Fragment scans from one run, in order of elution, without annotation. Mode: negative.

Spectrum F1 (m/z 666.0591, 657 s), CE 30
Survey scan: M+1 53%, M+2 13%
58.035 5
74.989 5
365.019 4
439.349 5
636.062 6
639.531 5
666.058 100

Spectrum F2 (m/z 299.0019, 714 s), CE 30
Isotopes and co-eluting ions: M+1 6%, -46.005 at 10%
99.924 22
115.919 21
165.016 14
181.011 28
183.913 37
187.941 25
209.006 57
225.001 62
252.996 100
271.007 81

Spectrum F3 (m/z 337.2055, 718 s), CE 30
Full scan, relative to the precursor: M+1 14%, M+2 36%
87.924 4
96.959 8
102.947 70
103.919 10
146.937 100
147.939 5
190.927 14
206.973 4
337.205 34

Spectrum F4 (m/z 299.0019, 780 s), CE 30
99.924 17
115.919 22
181.010 36
181.896 25
183.912 46
187.940 44
209.007 47
225.001 65
252.996 100
271.008 82

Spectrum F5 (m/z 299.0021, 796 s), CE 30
136.908 16
181.011 32
181.896 18
183.912 22
187.940 34
209.005 52
225.001 52
231.932 14
252.996 100
271.006 48

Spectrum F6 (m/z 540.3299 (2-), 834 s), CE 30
91.576 17
102.947 13
146.937 42
146.959 13
174.955 45
190.928 38
255.232 100
480.309 52
481.312 18
700.527 12

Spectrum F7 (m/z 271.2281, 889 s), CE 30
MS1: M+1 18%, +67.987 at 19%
59.012 49
136.984 15
152.979 40
180.974 55
196.970 63
210.949 17
224.965 100
225.000 51
242.976 61
271.227 50

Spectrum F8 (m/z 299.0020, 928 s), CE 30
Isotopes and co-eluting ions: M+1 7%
115.919 16
165.016 25
181.011 35
183.912 47
187.941 28
197.005 20
209.006 61
225.001 52
252.996 100
271.006 66

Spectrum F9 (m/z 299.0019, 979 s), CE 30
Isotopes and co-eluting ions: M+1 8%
99.924 17
115.919 18
181.011 31
183.912 45
187.940 31
197.006 23
209.005 59
225.001 68
252.996 100
271.006 55

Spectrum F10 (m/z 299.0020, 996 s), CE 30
115.919 24
136.908 26
181.011 29
183.912 47
187.941 39
194.823 20
209.006 47
225.001 50
252.996 100
271.006 76

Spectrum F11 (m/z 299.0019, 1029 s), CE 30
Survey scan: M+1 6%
99.924 22
144.922 16
181.011 24
181.897 18
183.913 49
187.941 40
209.006 58
225.001 36
252.996 100
271.006 65

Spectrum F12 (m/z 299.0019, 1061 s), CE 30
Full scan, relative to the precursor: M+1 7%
99.924 24
165.015 16
181.011 26
181.896 23
183.912 47
187.941 29
209.005 45
225.001 55
252.996 100
271.007 69

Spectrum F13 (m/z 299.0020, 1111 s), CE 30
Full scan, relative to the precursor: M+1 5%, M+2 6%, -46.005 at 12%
115.919 30
181.011 27
181.897 20
183.912 48
187.941 34
209.006 60
225.001 58
231.931 17
252.996 100
271.007 84

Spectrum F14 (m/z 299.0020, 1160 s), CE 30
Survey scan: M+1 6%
136.908 23
181.011 28
181.896 21
183.912 39
187.941 35
197.006 15
209.006 46
225.001 59
252.996 100
271.006 62

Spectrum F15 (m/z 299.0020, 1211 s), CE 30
165.016 22
181.011 31
181.896 26
183.913 63
187.941 40
209.006 53
225.000 57
231.931 23
252.996 100
271.007 75

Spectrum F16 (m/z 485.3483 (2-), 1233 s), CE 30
91.575 31
102.947 25
111.080 36
145.939 10
146.937 100
173.081 18
190.928 49
229.108 11
255.232 27
914.036 10

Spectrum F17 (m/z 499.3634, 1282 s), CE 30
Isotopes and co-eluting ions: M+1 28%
102.947 32
103.919 19
125.096 68
146.937 100
187.096 31
190.927 26
255.233 64
261.134 17
352.850 17
499.362 22

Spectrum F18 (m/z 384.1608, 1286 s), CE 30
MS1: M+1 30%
99.924 62
115.919 55
116.927 38
128.898 42
180.898 44
183.912 51
222.866 100
255.233 45
266.855 100
310.845 71

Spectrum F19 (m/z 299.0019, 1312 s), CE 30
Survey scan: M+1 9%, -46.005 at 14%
99.924 21
115.919 17
181.011 22
181.896 21
183.912 52
187.941 36
209.006 50
225.001 45
252.996 100
271.007 51

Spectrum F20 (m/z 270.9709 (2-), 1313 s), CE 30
91.575 14
152.979 23
156.998 15
180.975 34
182.953 9
196.970 32
210.948 15
224.965 100
225.000 38
242.975 41

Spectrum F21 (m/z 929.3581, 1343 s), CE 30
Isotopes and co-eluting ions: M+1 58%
72.092 40
77.993 30
78.958 39
175.086 34
269.302 36
687.657 41
929.352 100

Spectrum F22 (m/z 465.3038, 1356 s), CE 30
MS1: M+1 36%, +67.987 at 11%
96.959 56
107.889 3
138.906 3
144.958 3
146.937 4
146.959 8
154.112 3
174.955 16
465.303 100

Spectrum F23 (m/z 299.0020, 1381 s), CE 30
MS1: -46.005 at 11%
136.908 26
181.011 42
181.896 34
183.912 61
187.941 46
197.006 28
209.006 61
225.000 65
252.996 100
271.008 83

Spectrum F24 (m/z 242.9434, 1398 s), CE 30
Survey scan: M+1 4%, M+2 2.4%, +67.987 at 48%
78.958 6
118.965 6
130.982 7
146.960 89
152.903 12
174.955 100
189.008 10
196.969 4

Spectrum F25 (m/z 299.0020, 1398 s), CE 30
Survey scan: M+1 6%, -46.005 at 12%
99.924 23
181.011 23
181.896 24
183.912 64
187.940 45
194.823 16
209.006 57
225.001 57
252.996 100
271.006 67

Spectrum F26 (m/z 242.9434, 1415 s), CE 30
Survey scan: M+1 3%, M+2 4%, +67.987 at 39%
78.958 7
130.982 6
146.960 88
152.903 15
174.955 100
189.007 14
196.969 7

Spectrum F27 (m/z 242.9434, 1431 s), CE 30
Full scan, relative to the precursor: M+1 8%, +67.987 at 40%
78.957 7
118.965 5
130.982 6
146.960 100
152.903 14
158.977 7
174.955 96
189.007 15
196.970 6

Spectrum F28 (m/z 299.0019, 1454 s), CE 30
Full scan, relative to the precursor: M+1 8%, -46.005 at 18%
99.924 18
115.919 20
136.909 14
181.010 25
183.912 44
187.941 35
209.005 59
225.000 42
252.996 100
271.006 67

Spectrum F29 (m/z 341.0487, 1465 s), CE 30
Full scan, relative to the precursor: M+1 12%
145.940 17
146.938 15
207.062 20
210.949 15
223.057 36
251.053 52
267.048 52
295.042 91
313.053 100
314.054 14

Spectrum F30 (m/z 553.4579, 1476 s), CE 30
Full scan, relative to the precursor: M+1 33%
146.937 100
159.008 47
170.118 50
174.955 66
205.859 48
218.867 64
236.878 76
280.868 58
307.814 49
336.329 67

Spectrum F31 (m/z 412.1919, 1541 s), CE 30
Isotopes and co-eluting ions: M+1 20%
59.073 40
71.043 41
99.924 75
115.919 59
116.927 65
128.003 50
146.937 100
148.991 50
173.829 55
287.739 61

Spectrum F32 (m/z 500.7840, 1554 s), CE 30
67.940 56
82.035 60
89.080 57
94.102 61
112.984 92
146.937 100
160.975 67
174.954 72
440.412 88

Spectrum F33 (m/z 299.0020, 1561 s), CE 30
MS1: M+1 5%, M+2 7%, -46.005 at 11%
115.919 21
181.011 33
181.896 30
183.912 53
187.941 45
197.006 19
209.006 64
225.000 52
252.996 100
271.007 70

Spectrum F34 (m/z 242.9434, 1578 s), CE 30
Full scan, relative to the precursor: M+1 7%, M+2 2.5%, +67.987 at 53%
78.957 6
115.919 6
118.965 4
130.982 6
146.960 100
152.903 12
158.976 6
174.955 98
189.007 12

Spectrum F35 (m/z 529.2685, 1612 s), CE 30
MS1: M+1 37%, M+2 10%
146.937 7
154.946 100
155.946 6
172.957 11
174.956 9
289.079 5
465.881 5
468.237 5
483.263 26
484.263 9

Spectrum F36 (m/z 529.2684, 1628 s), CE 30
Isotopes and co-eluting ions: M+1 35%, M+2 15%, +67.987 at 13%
154.946 100
172.957 10
174.955 6
483.263 36
484.266 7

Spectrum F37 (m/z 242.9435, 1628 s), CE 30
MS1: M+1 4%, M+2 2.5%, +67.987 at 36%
78.957 5
118.965 5
130.982 6
146.960 100
152.904 13
158.977 7
174.955 87
189.007 13
196.893 5
196.969 4

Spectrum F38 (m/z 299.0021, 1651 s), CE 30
99.924 22
115.919 20
136.908 18
181.011 26
183.912 61
187.941 32
209.006 36
225.000 49
252.997 100
271.007 54

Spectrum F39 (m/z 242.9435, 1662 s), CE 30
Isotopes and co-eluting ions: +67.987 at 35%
78.958 5
118.965 7
130.982 6
146.960 100
152.903 15
158.977 6
174.955 95
189.007 10

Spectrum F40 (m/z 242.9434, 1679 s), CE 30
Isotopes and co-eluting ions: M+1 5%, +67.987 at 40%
78.958 4
115.919 5
118.965 6
130.982 9
146.960 100
152.903 9
174.955 88
189.008 13

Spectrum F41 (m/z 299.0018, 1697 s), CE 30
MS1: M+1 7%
115.919 29
136.908 30
181.010 30
183.912 80
187.941 55
194.823 30
209.006 57
225.001 64
252.996 100
271.006 78

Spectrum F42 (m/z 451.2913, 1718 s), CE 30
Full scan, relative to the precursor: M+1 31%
56.035 23
102.948 29
136.841 30
146.937 46
158.977 77
174.954 100
193.844 33
221.244 33
227.822 31
313.131 31

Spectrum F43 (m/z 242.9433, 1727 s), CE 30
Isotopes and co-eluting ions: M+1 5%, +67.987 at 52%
118.965 7
130.982 10
146.960 100
152.903 13
158.977 7
174.955 95
189.007 13
196.893 6

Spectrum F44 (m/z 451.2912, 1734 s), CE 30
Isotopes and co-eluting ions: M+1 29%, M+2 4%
103.919 31
116.896 23
131.041 22
158.977 29
174.955 100
210.060 29
217.045 24
387.278 31
404.195 23
405.284 75

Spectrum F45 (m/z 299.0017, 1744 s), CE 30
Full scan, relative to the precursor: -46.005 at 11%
99.924 19
181.010 24
181.897 25
183.913 51
187.941 41
194.823 18
209.006 36
225.001 50
252.996 100
271.007 68

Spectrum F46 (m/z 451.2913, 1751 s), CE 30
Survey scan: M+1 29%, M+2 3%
103.919 31
123.016 30
146.960 28
158.977 63
174.955 100
299.880 25
343.221 29
346.682 29

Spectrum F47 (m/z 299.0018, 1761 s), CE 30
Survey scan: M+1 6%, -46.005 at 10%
115.919 38
136.908 32
181.011 31
181.896 32
183.912 78
187.941 55
209.006 62
225.001 61
252.996 100
271.006 99

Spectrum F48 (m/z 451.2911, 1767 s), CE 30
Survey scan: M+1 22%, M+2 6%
92.029 28
103.919 34
130.982 59
146.937 56
146.960 42
158.977 70
159.979 27
174.954 100
199.200 26
336.238 29

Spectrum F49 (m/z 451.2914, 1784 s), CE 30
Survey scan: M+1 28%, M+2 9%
103.919 41
130.982 46
146.937 36
146.959 44
158.977 93
174.955 100
200.195 33
209.984 33
380.352 40
443.221 36

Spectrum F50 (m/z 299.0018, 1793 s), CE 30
99.924 22
136.908 28
181.011 33
181.896 36
183.912 65
187.941 60
209.005 56
225.000 57
252.996 100
271.007 73

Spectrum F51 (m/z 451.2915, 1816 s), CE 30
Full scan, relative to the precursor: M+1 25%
103.919 78
146.937 60
147.965 38
158.977 100
164.132 38
174.954 100
304.911 61
401.771 39
407.454 46
431.833 36

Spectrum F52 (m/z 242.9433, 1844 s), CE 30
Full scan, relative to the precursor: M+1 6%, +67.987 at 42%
118.964 4
146.960 92
152.903 13
158.977 4
174.955 100
189.007 13

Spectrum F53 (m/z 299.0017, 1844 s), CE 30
115.919 27
136.908 36
181.010 34
181.896 30
183.912 91
187.941 63
209.006 54
225.001 62
252.996 100
271.007 78

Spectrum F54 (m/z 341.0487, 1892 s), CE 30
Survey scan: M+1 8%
136.908 25
207.063 18
223.058 43
224.861 29
239.052 21
251.053 66
267.048 63
268.851 18
295.043 100
313.054 91

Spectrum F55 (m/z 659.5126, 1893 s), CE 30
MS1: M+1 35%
50.927 4
94.933 4
108.051 5
124.016 100
126.871 6
146.937 14
176.147 5
190.927 6
242.218 5
659.517 33

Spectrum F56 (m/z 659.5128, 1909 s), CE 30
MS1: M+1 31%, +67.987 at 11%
63.951 5
68.954 6
78.958 6
124.015 100
146.937 18
170.079 6
184.800 6
190.926 7
287.986 6
659.508 33

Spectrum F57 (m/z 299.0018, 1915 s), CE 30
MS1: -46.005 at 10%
181.011 17
181.896 29
183.912 65
187.941 66
197.005 20
209.006 42
225.000 45
231.930 33
252.996 100
271.006 71

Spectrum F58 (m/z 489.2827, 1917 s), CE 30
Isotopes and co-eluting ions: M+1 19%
102.947 35
103.918 4
146.937 100
174.954 13
190.927 50
357.312 16
401.303 15
439.156 5
445.292 16
489.282 75

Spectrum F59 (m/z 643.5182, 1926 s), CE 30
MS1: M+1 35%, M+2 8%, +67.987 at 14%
124.015 100
296.288 5
643.516 54

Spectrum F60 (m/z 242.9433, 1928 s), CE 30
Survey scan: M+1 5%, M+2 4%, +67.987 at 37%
118.965 4
130.982 9
146.960 100
152.903 12
158.976 7
174.955 94
189.007 12

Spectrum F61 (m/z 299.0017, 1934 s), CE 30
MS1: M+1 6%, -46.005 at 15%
115.919 21
136.908 28
181.011 22
181.896 38
183.912 81
187.940 45
209.006 60
225.000 63
252.996 100
271.008 69

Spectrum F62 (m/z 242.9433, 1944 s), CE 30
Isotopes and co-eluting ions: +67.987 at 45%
118.965 5
130.982 7
146.960 100
152.903 10
158.977 7
174.955 91
189.007 10

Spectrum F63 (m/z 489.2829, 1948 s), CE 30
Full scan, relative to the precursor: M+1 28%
102.947 32
103.918 6
146.937 85
174.955 15
190.927 46
357.314 21
401.302 22
445.294 30
446.288 5
489.282 100

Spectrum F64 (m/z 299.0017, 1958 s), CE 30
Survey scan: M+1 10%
99.924 22
136.908 25
181.010 26
181.896 34
183.912 100
187.941 55
209.005 52
225.001 51
252.995 94
271.007 85

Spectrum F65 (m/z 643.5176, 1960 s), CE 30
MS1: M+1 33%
78.957 6
124.015 100
643.518 46

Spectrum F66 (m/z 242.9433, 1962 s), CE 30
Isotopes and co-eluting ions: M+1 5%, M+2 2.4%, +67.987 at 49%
78.958 4
118.965 5
130.982 8
146.960 97
152.903 11
158.977 4
174.955 100
189.006 13

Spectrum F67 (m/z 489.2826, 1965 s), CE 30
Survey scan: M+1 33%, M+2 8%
102.947 14
103.919 3
146.937 34
174.955 4
190.927 15
357.313 20
401.303 16
445.292 25
446.298 4
489.282 100

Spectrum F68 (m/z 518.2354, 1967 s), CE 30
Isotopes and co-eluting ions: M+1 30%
162.951 12
174.955 13
385.259 85
386.261 13
415.233 100
416.237 25
429.249 78
430.248 15
473.237 55
518.234 36

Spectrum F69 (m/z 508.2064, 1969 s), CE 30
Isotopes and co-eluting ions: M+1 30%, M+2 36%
419.219 100
419.278 4
420.223 20
450.201 28
451.202 6
463.210 23
464.214 5
508.206 15

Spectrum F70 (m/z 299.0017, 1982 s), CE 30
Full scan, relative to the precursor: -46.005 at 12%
115.919 24
181.011 34
181.896 38
183.912 76
187.940 51
194.824 25
209.007 61
225.001 74
252.996 100
271.006 62

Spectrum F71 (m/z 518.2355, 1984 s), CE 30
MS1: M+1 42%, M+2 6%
385.259 65
386.260 13
415.232 100
416.238 32
429.249 63
430.249 13
460.230 12
473.237 62
474.240 13
518.235 41

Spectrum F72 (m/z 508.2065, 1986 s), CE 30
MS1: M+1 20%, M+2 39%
67.020 4
103.919 6
158.978 6
419.220 100
420.223 21
450.204 23
451.202 7
463.210 36
508.203 24

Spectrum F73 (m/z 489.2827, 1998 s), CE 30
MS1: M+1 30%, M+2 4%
102.947 17
146.937 43
174.955 10
190.927 19
357.313 23
358.317 4
401.303 23
445.292 36
446.295 6
489.282 100

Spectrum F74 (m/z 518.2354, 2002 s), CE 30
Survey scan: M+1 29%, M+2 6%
103.919 12
174.955 22
385.259 64
386.263 13
415.233 100
416.238 24
429.251 58
430.250 16
473.238 41
518.234 40

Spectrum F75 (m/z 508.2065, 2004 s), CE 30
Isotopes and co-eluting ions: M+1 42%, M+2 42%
118.879 8
174.955 15
419.219 100
420.223 17
450.200 20
463.209 19
508.204 13

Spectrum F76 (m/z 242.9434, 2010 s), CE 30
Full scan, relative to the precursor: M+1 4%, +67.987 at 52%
78.958 7
115.919 4
118.965 4
130.982 10
146.960 98
152.903 7
158.977 7
174.955 100
189.007 12

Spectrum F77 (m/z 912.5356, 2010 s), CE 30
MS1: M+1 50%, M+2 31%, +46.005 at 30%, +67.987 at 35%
128.958 100
281.247 80
479.254 86
501.230 79
509.003 89
649.626 93
726.675 77
742.363 79
773.314 94

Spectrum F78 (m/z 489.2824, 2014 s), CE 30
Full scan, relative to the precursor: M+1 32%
102.947 19
103.919 5
146.937 59
174.955 9
190.927 22
357.313 22
401.302 19
445.293 25
446.293 8
489.282 100

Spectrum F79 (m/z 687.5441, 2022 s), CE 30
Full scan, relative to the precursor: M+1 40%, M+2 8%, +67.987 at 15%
78.958 5
124.015 100
139.866 4
146.936 5
171.190 4
174.954 8
357.839 4
394.954 4
687.542 41

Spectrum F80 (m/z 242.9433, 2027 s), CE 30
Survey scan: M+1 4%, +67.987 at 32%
115.919 6
118.965 6
130.982 8
146.960 100
152.903 10
158.977 6
174.955 99
189.007 16

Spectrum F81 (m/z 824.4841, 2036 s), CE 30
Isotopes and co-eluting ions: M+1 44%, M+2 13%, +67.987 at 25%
190.928 6
250.004 6
279.233 53
281.248 100
282.252 6
664.543 7
740.522 23

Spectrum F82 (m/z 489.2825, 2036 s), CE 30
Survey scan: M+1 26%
102.947 30
146.937 100
174.955 9
190.927 44
357.314 14
401.301 15
412.023 4
445.291 25
446.297 5
489.282 98

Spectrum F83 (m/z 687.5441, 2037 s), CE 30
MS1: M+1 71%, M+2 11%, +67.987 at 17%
74.016 6
87.899 6
124.016 100
146.937 7
174.955 8
184.963 6
229.073 7
291.840 6
687.548 34

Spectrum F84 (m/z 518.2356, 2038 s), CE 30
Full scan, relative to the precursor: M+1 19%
70.946 16
174.955 76
299.328 18
385.256 78
415.232 100
416.239 37
429.247 73
473.235 71
518.234 61

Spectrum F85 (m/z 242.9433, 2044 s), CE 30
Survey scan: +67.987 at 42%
78.958 5
115.919 7
118.965 7
130.982 10
146.960 91
152.903 7
158.977 8
174.955 100
175.958 4
189.006 15

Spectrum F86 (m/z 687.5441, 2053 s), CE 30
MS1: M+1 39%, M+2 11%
78.958 6
124.015 100
623.050 4
687.544 35

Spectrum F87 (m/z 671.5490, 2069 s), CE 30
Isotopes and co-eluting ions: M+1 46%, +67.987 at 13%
110.050 4
124.015 100
146.937 6
158.976 5
160.814 4
214.001 5
305.721 5
323.968 4
484.004 6
671.548 44

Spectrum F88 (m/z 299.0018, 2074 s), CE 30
99.924 26
136.908 20
181.011 26
181.896 43
183.912 77
187.940 34
209.006 64
225.000 58
252.996 100
271.006 52

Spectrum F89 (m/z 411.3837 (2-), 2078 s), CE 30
91.575 30
102.947 15
136.909 9
146.937 87
174.955 56
190.927 58
252.830 10
365.379 26
411.384 100
517.570 9

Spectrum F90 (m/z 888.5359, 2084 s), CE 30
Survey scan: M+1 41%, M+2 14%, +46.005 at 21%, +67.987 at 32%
128.958 88
213.179 44
241.123 48
255.232 100
281.248 95
445.866 50
641.880 51

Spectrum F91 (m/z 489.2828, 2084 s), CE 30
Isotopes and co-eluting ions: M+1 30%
102.947 37
103.919 7
146.937 100
147.939 5
174.955 13
190.928 41
357.313 13
401.304 16
445.290 18
489.282 49

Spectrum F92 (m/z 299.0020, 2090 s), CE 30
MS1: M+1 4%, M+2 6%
166.909 20
181.011 29
181.896 33
183.912 100
187.941 39
209.006 41
225.001 73
231.931 19
252.996 87
271.008 61

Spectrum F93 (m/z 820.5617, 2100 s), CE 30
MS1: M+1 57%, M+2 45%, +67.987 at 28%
65.081 6
66.083 7
80.055 6
150.044 6
281.248 100
282.251 25
770.570 8
770.841 8

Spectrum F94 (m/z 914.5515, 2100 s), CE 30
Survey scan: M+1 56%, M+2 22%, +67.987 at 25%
128.958 92
146.936 10
281.248 100
282.253 17
457.820 11
666.063 11
760.283 12
770.567 39
852.452 12
900.495 11

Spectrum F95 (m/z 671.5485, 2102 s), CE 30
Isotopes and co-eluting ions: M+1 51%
62.396 9
78.957 13
84.514 10
91.573 52
124.016 100
128.198 10
142.281 11
397.621 12
403.586 12
671.547 54

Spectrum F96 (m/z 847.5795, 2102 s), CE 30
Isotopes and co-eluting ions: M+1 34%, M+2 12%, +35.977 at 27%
61.987 100
79.579 26
91.572 91
91.579 96
93.634 26
133.491 25
156.349 25
264.738 29
307.048 28
314.419 27

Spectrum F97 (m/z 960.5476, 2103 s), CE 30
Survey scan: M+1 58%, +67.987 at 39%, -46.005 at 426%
89.999 11
105.906 11
146.960 55
174.955 100
189.007 18
350.748 13
409.500 16
720.712 13

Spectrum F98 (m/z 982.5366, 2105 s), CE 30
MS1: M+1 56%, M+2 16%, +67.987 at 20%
98.129 16
112.984 100
157.003 16
481.815 20
715.522 23

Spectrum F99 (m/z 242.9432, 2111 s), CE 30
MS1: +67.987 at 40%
115.919 5
118.965 5
130.982 11
146.960 100
152.903 8
158.977 5
174.955 83
189.007 11
196.894 6
196.968 4

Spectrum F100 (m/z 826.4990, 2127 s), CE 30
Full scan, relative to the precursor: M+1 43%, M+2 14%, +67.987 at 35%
281.248 100
282.251 13
742.536 12

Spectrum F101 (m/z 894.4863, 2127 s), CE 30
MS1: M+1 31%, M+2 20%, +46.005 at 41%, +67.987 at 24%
150.024 5
250.259 5
281.248 100
282.252 10
560.742 5
742.538 21

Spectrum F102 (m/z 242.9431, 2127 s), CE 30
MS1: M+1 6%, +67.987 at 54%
78.957 5
130.982 13
146.960 99
152.903 11
158.978 9
167.991 5
174.955 100
189.007 18
225.148 5

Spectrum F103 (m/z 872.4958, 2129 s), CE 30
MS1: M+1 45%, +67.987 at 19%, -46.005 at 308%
196.038 18
281.248 100
282.251 18
283.149 12
298.001 12
401.176 22
411.207 13
562.245 56
760.184 14
872.494 43

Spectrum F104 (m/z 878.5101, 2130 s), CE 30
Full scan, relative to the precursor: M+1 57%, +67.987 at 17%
78.958 8
96.958 10
113.049 6
190.906 7
244.937 7
281.249 100
282.250 10
285.933 10
568.182 10
742.538 23

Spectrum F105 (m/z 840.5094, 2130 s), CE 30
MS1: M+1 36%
96.958 66
230.152 13
244.057 14
273.796 11
281.248 100
288.720 11
384.149 13
742.543 21

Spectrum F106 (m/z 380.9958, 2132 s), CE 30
78.049 51
146.937 100
324.798 64
339.152 62
351.703 62
366.206 62
376.271 67

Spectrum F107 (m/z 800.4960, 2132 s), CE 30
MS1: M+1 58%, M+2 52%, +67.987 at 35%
59.943 10
66.066 10
73.903 11
81.100 11
111.044 12
281.249 100
401.725 12
587.770 14
771.045 16

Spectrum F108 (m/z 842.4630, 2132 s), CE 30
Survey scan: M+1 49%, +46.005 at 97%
62.013 32
86.929 40
88.987 39
96.958 100
137.026 39
281.248 100
282.253 42
647.460 52

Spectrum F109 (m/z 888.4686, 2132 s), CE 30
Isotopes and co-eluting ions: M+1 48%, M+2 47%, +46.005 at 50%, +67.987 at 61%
78.958 64
196.037 22
281.248 45
281.947 19
285.979 25
532.214 24
534.225 50
550.222 26
578.217 100
796.457 52

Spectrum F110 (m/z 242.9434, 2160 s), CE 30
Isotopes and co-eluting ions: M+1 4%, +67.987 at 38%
115.919 6
118.965 5
130.982 10
146.960 100
152.903 7
158.977 9
174.955 96
189.007 12

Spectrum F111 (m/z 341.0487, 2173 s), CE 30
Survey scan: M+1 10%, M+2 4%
145.941 16
207.063 25
210.949 18
223.059 47
239.053 15
251.053 64
267.048 61
295.043 96
313.053 100
314.055 14

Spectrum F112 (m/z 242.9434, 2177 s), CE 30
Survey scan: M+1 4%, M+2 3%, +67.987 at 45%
78.957 5
115.919 7
118.965 6
130.982 12
146.960 100
152.903 6
158.977 7
174.955 92
189.007 15

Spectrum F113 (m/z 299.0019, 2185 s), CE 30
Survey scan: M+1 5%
99.924 24
136.909 27
181.011 33
181.896 46
183.912 99
187.941 40
209.006 60
225.001 66
252.996 100
271.007 69

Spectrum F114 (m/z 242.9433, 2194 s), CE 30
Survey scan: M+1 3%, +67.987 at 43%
115.919 4
118.965 5
130.982 11
146.960 99
152.903 8
158.976 7
174.955 100
189.007 12

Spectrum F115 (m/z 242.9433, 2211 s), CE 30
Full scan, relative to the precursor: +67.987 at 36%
118.965 7
122.892 5
130.982 7
146.960 100
152.903 12
174.955 96
175.958 5
189.007 8

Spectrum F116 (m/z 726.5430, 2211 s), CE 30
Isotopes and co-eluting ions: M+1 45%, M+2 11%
279.232 100
280.236 13
446.302 4
726.542 11

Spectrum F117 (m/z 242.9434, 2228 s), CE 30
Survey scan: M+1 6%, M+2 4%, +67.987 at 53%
115.919 7
130.982 9
146.960 98
152.903 5
158.977 7
174.955 100
175.958 4
189.007 18

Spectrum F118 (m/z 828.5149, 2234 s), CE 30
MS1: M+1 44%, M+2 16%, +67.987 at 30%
66.929 7
140.011 7
231.006 8
281.249 100
282.252 8
283.263 30
744.555 18

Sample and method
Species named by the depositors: Reticulitermes speratus
Mass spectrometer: Q Exactive
This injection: isolate: PKMC_MT548; tissue: Primary king midgut content; organism: Reticulitermes speratus; sex: male
Accession: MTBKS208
